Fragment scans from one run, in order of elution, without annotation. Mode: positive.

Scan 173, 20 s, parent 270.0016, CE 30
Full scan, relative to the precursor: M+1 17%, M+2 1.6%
104.9928(100)
105.9962(49)
186.9117(1)
186.9951(3)
187.9993(6)

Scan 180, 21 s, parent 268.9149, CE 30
104.9928(100)
186.9122(4)
186.9955(6)

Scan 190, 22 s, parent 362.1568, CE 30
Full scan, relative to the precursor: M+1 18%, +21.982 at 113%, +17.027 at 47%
91.0549(100)
92.0582(66)
93.0614(15)
105.0343(6)
309.8942(6)

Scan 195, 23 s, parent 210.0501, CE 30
92.1045(23)
100.9175(15)
149.0233(18)
150.0271(48)
168.9641(24)
210.0502(100)

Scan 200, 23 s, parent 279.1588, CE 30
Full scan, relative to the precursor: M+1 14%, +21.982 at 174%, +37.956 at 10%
57.0708(16)
59.9978(4)
80.9485(13)
114.8939(4)
149.0235(100)
180.9046(10)

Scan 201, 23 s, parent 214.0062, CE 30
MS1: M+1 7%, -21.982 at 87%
65.9681(5)
104.9926(7)
119.0396(7)
154.1199(8)
214.0066(100)

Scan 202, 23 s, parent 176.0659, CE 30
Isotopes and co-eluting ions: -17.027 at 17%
53.9217(8)
54.9616(9)
92.1024(11)
97.0844(10)
118.9450(12)
126.0982(11)
134.0192(24)
135.0027(15)
156.0675(11)
176.0657(100)

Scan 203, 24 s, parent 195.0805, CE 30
79.0458(12)
89.0604(21)
92.1019(9)
111.0658(16)
112.0738(10)
137.0962(13)
154.1201(100)
167.0849(14)
195.0797(59)

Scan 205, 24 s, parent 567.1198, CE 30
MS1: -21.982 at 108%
64.0782(40)
92.1010(100)
92.1070(85)
124.0803(39)
131.0073(45)
240.0775(37)
260.7235(39)
375.7751(39)
403.1130(95)

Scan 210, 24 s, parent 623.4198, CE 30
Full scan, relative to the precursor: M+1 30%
58.9934(15)
59.0613(100)
70.1006(17)
92.1023(54)
142.1834(16)
164.0741(19)
253.9975(18)
263.1419(50)
380.6713(20)

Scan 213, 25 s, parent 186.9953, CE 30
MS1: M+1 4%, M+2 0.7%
104.9928(100)
145.0976(1)

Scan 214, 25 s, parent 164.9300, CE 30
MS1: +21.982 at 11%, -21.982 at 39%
62.9827(28)
82.9456(1)
101.0087(1)
104.9928(2)
119.0192(1)
123.0439(1)
142.0351(2)
164.9302(100)

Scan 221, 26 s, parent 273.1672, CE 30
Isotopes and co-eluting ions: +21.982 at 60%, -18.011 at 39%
92.1038(15)
113.9296(9)
155.8920(9)
189.2107(11)
195.0777(9)
273.1671(100)

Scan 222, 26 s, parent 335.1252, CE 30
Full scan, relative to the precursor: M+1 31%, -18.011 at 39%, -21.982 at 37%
66.0424(83)
86.5660(98)
92.3434(88)
110.9549(83)
121.3435(91)
124.5101(88)
306.5721(100)

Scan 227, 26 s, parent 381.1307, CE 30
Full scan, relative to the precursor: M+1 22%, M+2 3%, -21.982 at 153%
89.8609(1)
92.1053(1)
119.9449(1)
140.1822(1)
182.8352(1)
348.0433(1)
381.1309(100)

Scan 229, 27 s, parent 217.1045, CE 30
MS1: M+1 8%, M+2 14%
92.1042(6)
96.0714(4)
111.0444(4)
155.0702(7)
173.0817(4)
176.0655(4)
201.1076(3)
217.1050(100)

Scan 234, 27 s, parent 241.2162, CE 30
98.9760(100)
116.9866(63)
140.0019(26)
180.9038(29)

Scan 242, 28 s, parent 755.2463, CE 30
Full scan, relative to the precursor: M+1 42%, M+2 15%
92.1023(60)
101.1097(23)
108.0214(24)
397.1039(100)
615.6008(28)
673.7043(31)

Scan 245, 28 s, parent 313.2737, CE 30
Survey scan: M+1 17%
57.0708(100)
58.0362(38)
62.9826(93)
71.0864(69)
91.0546(80)
92.1047(71)
95.0863(61)
155.0507(44)
313.2729(69)

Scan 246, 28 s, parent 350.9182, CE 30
92.1030(2)
104.9929(100)
151.9048(1)
158.0402(1)
186.9122(25)
186.9955(44)
204.9233(9)
268.9155(8)
268.9985(2)

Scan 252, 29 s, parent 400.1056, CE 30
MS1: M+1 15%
83.0550(38)
92.1027(100)
111.0447(45)
129.0551(52)
345.2252(46)

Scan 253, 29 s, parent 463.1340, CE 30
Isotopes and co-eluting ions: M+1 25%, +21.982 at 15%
50.9539(15)
75.7763(15)
92.1018(38)
115.3591(16)
118.6278(17)
126.2839(17)
266.3807(17)
381.1305(100)

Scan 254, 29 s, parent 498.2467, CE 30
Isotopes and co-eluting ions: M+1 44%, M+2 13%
58.0491(22)
59.9482(23)
239.3031(25)
381.1310(100)

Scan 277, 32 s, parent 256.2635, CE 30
53.4829(21)
63.4793(20)
74.4012(21)
92.1019(43)
133.4754(26)
153.7352(25)
169.9879(21)
256.2644(100)

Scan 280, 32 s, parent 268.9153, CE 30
104.9928(100)
186.9120(4)
186.9956(6)

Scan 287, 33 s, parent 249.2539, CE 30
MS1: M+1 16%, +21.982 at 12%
82.9367(7)
105.0341(24)
118.1230(29)
132.1387(100)

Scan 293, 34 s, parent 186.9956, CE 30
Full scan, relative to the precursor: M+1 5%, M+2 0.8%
60.0817(1)
92.1043(1)
98.9846(2)
104.9929(100)
145.0972(7)

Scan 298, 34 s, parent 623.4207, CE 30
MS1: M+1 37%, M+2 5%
56.8996(36)
59.0613(100)
92.1037(75)
234.0721(41)
263.1424(61)
456.3598(39)
497.6528(44)

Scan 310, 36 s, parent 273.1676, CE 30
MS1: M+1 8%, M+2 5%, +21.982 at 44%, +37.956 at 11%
51.8389(8)
53.8387(9)
69.3055(9)
73.5731(9)
85.2939(9)
92.1019(14)
273.1674(100)

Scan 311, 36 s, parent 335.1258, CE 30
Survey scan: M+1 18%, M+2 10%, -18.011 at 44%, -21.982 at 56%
62.0316(48)
92.1006(100)
92.1056(92)
102.9305(55)
116.9250(58)
164.9299(65)
287.9143(53)
317.1733(54)

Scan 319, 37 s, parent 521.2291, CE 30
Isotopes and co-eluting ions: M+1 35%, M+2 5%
59.0612(100)
92.1036(20)
97.1172(15)
325.3446(18)
334.4099(19)

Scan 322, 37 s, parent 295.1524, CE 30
80.9879(69)
119.9876(79)
120.9734(97)
295.1526(100)

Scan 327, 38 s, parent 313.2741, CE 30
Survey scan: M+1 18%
57.0707(88)
71.0862(62)
81.0710(73)
85.1019(60)
86.9385(48)
91.0547(98)
95.0862(83)
109.1018(94)
121.0000(55)
207.9698(53)
213.0693(48)
213.9250(54)
313.2733(100)

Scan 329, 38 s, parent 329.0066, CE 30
66.0182(41)
78.8734(41)
84.0814(59)
89.9250(47)
98.9851(100)
104.9928(73)
122.8562(44)
135.0567(46)
186.9114(70)
252.0382(54)

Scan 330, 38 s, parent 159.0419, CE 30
51.0555(4)
54.9273(4)
75.9227(4)
75.9276(4)
98.9761(28)
98.9848(100)
116.9863(20)
118.1230(9)
133.0073(5)
134.9966(6)

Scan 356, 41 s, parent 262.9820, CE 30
58.0480(6)
70.8917(7)
92.1043(15)
104.9929(27)
119.0193(12)
129.1695(7)
132.1385(22)
142.9484(21)
147.9676(9)
164.9303(100)
244.8964(11)

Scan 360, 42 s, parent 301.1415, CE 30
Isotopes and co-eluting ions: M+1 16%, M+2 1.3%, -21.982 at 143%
92.1032(68)
104.0077(46)
158.0518(49)
165.2152(54)
175.1713(44)
301.1393(100)

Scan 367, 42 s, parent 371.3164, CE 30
59.0610(63)
129.0550(100)
133.1421(45)
316.1640(49)

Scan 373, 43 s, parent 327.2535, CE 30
54.3372(36)
66.9652(36)
95.0860(44)
98.9848(100)
142.5619(45)
246.5556(52)
277.3607(48)

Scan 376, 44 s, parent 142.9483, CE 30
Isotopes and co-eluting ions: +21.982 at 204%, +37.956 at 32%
92.1040(31)
97.0655(17)
102.1283(100)
124.9378(38)
142.9484(25)

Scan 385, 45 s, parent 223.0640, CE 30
95.0856(17)
109.0283(14)
134.0271(32)
149.0234(100)
164.9299(24)
174.1209(16)

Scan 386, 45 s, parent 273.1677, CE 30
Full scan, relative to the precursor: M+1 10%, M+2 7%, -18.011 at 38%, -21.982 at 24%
56.8141(14)
56.8170(14)
62.5172(14)
76.8574(16)
147.3936(16)
273.1662(100)

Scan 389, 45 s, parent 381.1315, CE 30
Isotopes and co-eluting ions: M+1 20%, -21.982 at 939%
56.9083(30)
59.8584(26)
81.1710(29)
83.2002(31)
84.5600(32)
219.2303(32)
381.1300(100)

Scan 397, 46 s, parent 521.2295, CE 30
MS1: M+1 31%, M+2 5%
59.0613(100)
156.0822(35)
288.9936(37)
400.2841(38)

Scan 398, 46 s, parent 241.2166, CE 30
81.0705(18)
98.9759(100)
100.9933(9)
116.9862(46)
129.8505(9)
140.0021(15)
158.0126(20)

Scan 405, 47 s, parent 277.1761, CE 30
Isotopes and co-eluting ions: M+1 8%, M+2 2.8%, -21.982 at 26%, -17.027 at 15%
51.9488(13)
83.9417(15)
92.1061(19)
100.0761(33)
130.0863(32)
135.0131(16)
174.1126(100)
178.0450(15)
277.1748(81)

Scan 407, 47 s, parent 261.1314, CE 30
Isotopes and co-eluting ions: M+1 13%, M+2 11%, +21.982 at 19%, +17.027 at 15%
92.1014(31)
101.0232(18)
149.0234(20)
180.8209(18)
184.1447(20)
209.8088(20)
261.1324(100)

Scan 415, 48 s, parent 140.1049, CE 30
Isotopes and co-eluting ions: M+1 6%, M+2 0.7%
56.9657(8)
74.0972(14)
92.9945(6)
97.0503(9)
98.0582(8)
98.9760(100)
98.9846(32)
111.0659(33)
112.0736(8)
116.9726(9)
116.9863(50)
134.9963(15)
140.1056(49)

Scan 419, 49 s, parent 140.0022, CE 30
50.9552(5)
52.0428(5)
56.9657(11)
74.0973(13)
97.0502(14)
98.0586(8)
98.9759(100)
98.9847(33)
111.0660(33)
112.0735(9)
116.9724(10)
116.9863(64)
134.9969(23)

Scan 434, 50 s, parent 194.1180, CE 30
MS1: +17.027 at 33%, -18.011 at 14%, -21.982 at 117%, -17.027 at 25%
50.0385(16)
135.0441(39)
150.8934(19)
194.1170(100)

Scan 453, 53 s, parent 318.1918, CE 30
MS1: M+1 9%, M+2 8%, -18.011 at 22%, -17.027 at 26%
57.9705(87)
92.1034(94)
97.0653(91)
108.8640(100)
266.9751(97)

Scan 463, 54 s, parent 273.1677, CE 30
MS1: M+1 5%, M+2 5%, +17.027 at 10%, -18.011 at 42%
84.9105(18)
90.0334(20)
191.7993(25)
195.0823(22)
273.1666(100)

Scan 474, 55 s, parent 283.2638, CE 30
57.9415(44)
149.1334(64)
202.8444(65)
225.0422(100)
270.9444(61)

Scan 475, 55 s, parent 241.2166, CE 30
98.9759(100)
116.9866(46)
130.1228(8)
134.9973(15)
140.0020(14)
158.0131(15)

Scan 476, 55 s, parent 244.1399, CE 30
101.0088(37)
119.0192(100)
137.0299(27)
142.0353(52)
160.0454(17)
161.0663(88)
179.0760(32)
194.0124(16)

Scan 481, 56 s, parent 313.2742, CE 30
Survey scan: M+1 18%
56.9573(30)
57.0710(73)
71.0864(50)
83.0861(30)
85.1017(36)
91.0549(92)
92.1017(67)
95.0862(45)
96.0215(29)
97.1017(31)
313.2731(100)

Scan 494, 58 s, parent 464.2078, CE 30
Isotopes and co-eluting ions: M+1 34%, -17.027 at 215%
53.0605(27)
91.0547(100)
92.1046(61)

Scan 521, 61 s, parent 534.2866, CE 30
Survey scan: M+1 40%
58.0485(31)
66.0995(33)
83.9788(32)
88.1128(100)
366.3835(48)
492.4720(44)

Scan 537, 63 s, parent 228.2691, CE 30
77.0672(5)
123.0978(6)
165.9742(5)
228.2685(100)

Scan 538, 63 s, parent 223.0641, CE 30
85.5320(13)
88.0224(17)
103.3022(15)
134.0267(19)
149.0237(100)
172.7044(18)
220.4187(16)

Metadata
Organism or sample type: Homo sapiens
Acquired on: Thermo Q Exactive Orbitrap
Strain: A375
Extract: methanol
Method: positive ion mode, C18 reversed phase
Material: melanoma cells
This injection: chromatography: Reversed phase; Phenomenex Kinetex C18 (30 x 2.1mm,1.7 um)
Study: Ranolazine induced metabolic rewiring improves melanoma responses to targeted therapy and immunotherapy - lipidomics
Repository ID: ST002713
